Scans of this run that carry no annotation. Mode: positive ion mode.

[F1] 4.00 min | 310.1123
156.076 , 100
108.044 , 37
156.011 , 35
92.049 , 16
245.102 , 13
173.058 , 11
218.021 , 11
154.061 , 10
157.079 , 7
230.079 , 6

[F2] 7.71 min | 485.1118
485.112 , 100
483.262 , 11
235.127 , 9
209.077 , 9
181.081 , 9
123.040 , 8
158.965 , 8
163.072 , 6
165.050 , 6
195.100 , 6

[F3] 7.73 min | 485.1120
485.113 , 100
123.041 , 21
137.057 , 18
209.079 , 14
482.272 , 10
295.150 , 9
237.109 , 9
181.082 , 8
223.094 , 8
121.063 , 8

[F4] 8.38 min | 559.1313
559.131 , 100
181.083 , 5
123.041 , 4
557.417 , 3
253.139 , 2
501.392 , 2
357.064 , 2
177.088 , 2
235.127 , 2
557.284 , 2

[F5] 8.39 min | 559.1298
559.131 , 100
181.082 , 12
197.081 , 9
209.075 , 6
123.041 , 5
255.119 , 4
179.067 , 4
158.963 , 4
313.165 , 3
557.377 , 3

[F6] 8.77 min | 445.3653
445.364 , 100
443.350 , 13
123.042 , 13
237.146 , 8
223.093 , 7
197.079 , 6
255.121 , 5
177.090 , 5
181.083 , 5
184.886 , 5

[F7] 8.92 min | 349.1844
349.182 , 100
291.155 , 6
347.147 , 6
235.093 , 6
347.183 , 5
347.248 , 4
295.150 , 4

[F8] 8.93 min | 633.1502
633.149 , 100
123.040 , 8
329.152 , 4
226.948 , 4
209.077 , 3
294.863 , 3
631.448 , 3
255.123 , 2
631.366 , 2
631.331 , 2

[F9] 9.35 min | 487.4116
487.411 , 100
485.397 , 16
209.076 , 5
197.080 , 5
123.042 , 5
255.122 , 4
181.081 , 4
137.057 , 4
216.922 , 3
90.978 , 3

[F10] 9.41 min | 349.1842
349.183 , 100
347.192 , 7
123.040 , 5
291.154 , 5
125.097 , 4
221.119 , 4
293.130 , 3
347.250 , 3
295.154 , 3
193.081 , 3

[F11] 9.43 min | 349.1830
349.183 , 100
293.131 , 5
291.155 , 5
235.096 , 4
221.114 , 4
193.081 , 3
347.255 , 3
347.216 , 3
291.116 , 3
289.146 , 3

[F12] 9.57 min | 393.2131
393.210 , 100
391.243 , 11
391.211 , 11
123.041 , 10
223.092 , 10
179.067 , 9
90.978 , 8
391.180 , 7
335.184 , 7
193.082 , 7

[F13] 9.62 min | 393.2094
393.209 , 100
391.204 , 16
193.082 , 13
221.115 , 11
181.082 , 8
333.171 , 8
179.067 , 7
205.085 , 7
223.094 , 6
277.141 , 6

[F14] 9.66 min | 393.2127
393.210 , 100
391.198 , 12
181.083 , 9
323.142 , 7
391.249 , 7
335.183 , 6
391.286 , 6
179.067 , 5
221.111 , 5
307.149 , 5

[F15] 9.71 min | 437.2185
184.888 , 100
123.041 , 43
209.078 , 40
181.082 , 28
177.088 , 22
307.152 , 22
193.082 , 21
251.088 , 18
185.887 , 17
221.114 , 17

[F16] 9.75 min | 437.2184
184.888 , 100
123.041 , 56
193.081 , 49
237.111 , 46
209.077 , 37
137.056 , 33
163.072 , 31
293.135 , 29
181.082 , 24
435.226 , 24

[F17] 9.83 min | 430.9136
158.963 , 100
90.976 , 68
123.042 , 38
226.949 , 35
184.887 , 29
197.077 , 14
209.076 , 14
429.316 , 13
179.068 , 11
181.084 , 10

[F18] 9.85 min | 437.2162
184.888 , 100
123.041 , 44
209.078 , 35
193.081 , 32
252.877 , 30
237.107 , 28
249.109 , 27
435.234 , 26
185.889 , 25
435.306 , 21

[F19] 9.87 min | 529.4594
529.458 , 100
527.443 , 15
123.040 , 8
181.084 , 5
226.952 , 4
137.057 , 4
90.976 , 4
158.963 , 4
179.067 , 3
237.111 , 3

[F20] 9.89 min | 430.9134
158.963 , 100
90.977 , 85
226.951 , 52
184.888 , 39
429.316 , 23
123.041 , 15
223.094 , 14
209.078 , 14
225.073 , 12
197.074 , 10

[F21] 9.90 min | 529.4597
529.458 , 100
527.448 , 14
123.041 , 11
158.964 , 9
181.083 , 6
209.079 , 6
193.082 , 5
527.274 , 5
267.118 , 5
526.289 , 4

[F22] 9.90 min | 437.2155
184.889 , 100
123.041 , 62
435.199 , 39
193.083 , 38
209.076 , 31
435.274 , 29
181.082 , 28
251.093 , 27
191.065 , 27
435.235 , 27

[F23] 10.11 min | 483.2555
481.264 , 100
123.040 , 47
237.108 , 43
181.082 , 39
195.099 , 30
209.078 , 26
223.093 , 23
179.066 , 23
177.088 , 22
253.105 , 21

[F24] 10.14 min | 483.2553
481.260 , 100
237.109 , 59
123.041 , 44
209.079 , 36
483.258 , 27
181.084 , 26
223.092 , 25
137.056 , 25
295.151 , 23
179.067 , 23

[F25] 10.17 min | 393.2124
393.210 , 100
123.040 , 13
193.082 , 10
209.076 , 10
191.065 , 8
391.206 , 7
391.245 , 7
335.184 , 6
333.162 , 6
277.141 , 5

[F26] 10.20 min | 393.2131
393.208 , 100
391.207 , 11
193.081 , 7
223.092 , 6
123.041 , 6
209.077 , 5
333.203 , 5
221.111 , 4
333.165 , 4
277.147 , 4

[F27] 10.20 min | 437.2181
184.888 , 100
123.041 , 70
237.111 , 59
435.193 , 50
193.083 , 48
209.079 , 48
221.111 , 40
251.125 , 39
252.875 , 39
235.129 , 32

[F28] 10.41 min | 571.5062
571.505 , 100
123.040 , 15
569.487 , 9
569.310 , 9
181.082 , 7
237.110 , 5
255.119 , 5
197.078 , 5
195.098 , 5
253.104 , 4

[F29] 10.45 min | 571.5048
571.505 , 100
569.489 , 19
123.041 , 11
137.056 , 7
569.304 , 7
195.098 , 6
253.105 , 6
237.108 , 6
197.079 , 5
181.083 , 5

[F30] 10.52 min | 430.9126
158.963 , 100
90.977 , 76
226.950 , 53
209.078 , 26
123.042 , 24
197.079 , 18
183.061 , 16
429.327 , 16
429.300 , 13
184.884 , 12

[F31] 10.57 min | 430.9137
158.964 , 100
90.976 , 65
226.951 , 31
123.041 , 24
197.078 , 13
209.075 , 13
181.083 , 13
429.321 , 9
429.275 , 9
223.095 , 8

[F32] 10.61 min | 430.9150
158.963 , 100
90.977 , 57
226.949 , 27
123.041 , 19
209.078 , 16
429.316 , 16
137.056 , 15
223.095 , 10
237.109 , 10
197.078 , 9

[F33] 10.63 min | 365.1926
90.977 , 100
158.963 , 56
365.190 , 42
226.951 , 31
363.175 , 29
123.041 , 24
363.209 , 24
237.109 , 22
223.093 , 21
209.081 , 17

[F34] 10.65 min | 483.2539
481.258 , 100
123.042 , 76
181.084 , 44
237.108 , 41
295.150 , 36
179.068 , 33
195.098 , 25
223.093 , 24
255.117 , 22
177.087 , 21

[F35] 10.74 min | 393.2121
393.209 , 100
391.206 , 12
335.182 , 11
90.976 , 8
391.251 , 7
333.168 , 6
195.098 , 6
223.094 , 5
123.040 , 5
193.082 , 4

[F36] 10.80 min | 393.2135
393.209 , 100
391.211 , 12
391.248 , 12
123.040 , 8
235.130 , 8
265.102 , 7
335.181 , 7
333.168 , 6
209.079 , 6
179.101 , 6

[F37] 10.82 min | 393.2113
393.210 , 100
335.183 , 11
391.241 , 11
123.041 , 10
391.204 , 9
193.082 , 9
179.067 , 6
305.167 , 6
235.132 , 5
223.098 , 5

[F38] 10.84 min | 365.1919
90.976 , 100
158.964 , 57
365.192 , 40
226.950 , 36
237.109 , 35
123.042 , 28
193.082 , 23
179.068 , 22
363.185 , 20
307.149 , 17

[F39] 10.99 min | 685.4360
685.436 , 100

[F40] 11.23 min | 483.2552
123.041 , 100
481.260 , 59
237.110 , 53
181.083 , 48
137.056 , 45
177.088 , 35
193.085 , 33
195.097 , 30
235.130 , 29
255.119 , 28

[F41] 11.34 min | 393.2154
393.211 , 100
391.205 , 17
223.092 , 17
391.246 , 12
333.166 , 11
123.041 , 9
193.082 , 8
335.183 , 8
205.084 , 7
221.111 , 7

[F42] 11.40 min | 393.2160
391.244 , 100
391.201 , 70
333.206 , 66
123.040 , 66
223.094 , 65
193.081 , 59
209.079 , 56
207.097 , 56
235.128 , 56
121.062 , 47

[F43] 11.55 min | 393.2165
391.243 , 100
391.204 , 85
335.181 , 66
193.082 , 60
221.114 , 49
223.094 , 49
391.274 , 48
207.102 , 46
391.168 , 39
333.206 , 39

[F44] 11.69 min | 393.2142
393.210 , 100
391.245 , 21
123.040 , 20
391.206 , 17
335.181 , 17
237.108 , 17
209.076 , 14
223.094 , 14
333.166 , 13
193.083 , 13

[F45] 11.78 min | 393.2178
391.247 , 100
391.209 , 74
193.083 , 73
209.077 , 65
335.181 , 54
391.166 , 51
221.116 , 51
223.090 , 44
237.107 , 41
263.162 , 40

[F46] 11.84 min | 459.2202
123.041 , 100
255.119 , 55
137.056 , 37
197.078 , 32
181.081 , 29
121.062 , 27
183.061 , 25
269.136 , 21
195.098 , 19
457.243 , 19

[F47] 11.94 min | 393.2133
393.209 , 100
209.077 , 11
391.242 , 11
335.183 , 10
279.156 , 9
221.114 , 8
123.040 , 8
323.146 , 8
391.206 , 7
237.107 , 7

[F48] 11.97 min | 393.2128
393.209 , 100
391.201 , 12
391.243 , 11
193.083 , 9
335.179 , 9
223.091 , 8
123.041 , 6
333.204 , 6
277.139 , 5
209.078 , 5

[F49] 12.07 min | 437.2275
123.041 , 100
193.083 , 77
435.222 , 63
223.093 , 50
209.079 , 50
177.086 , 44
121.061 , 42
197.077 , 39
309.165 , 39
235.126 , 38

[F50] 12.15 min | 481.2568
481.262 , 100
123.041 , 10
479.250 , 7
193.083 , 7
181.084 , 7
237.110 , 6
295.151 , 5
197.077 , 5
253.140 , 5
209.077 , 5

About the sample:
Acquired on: maXis
Sample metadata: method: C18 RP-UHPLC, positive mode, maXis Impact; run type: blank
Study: SEED Mouse Fecal
Accession: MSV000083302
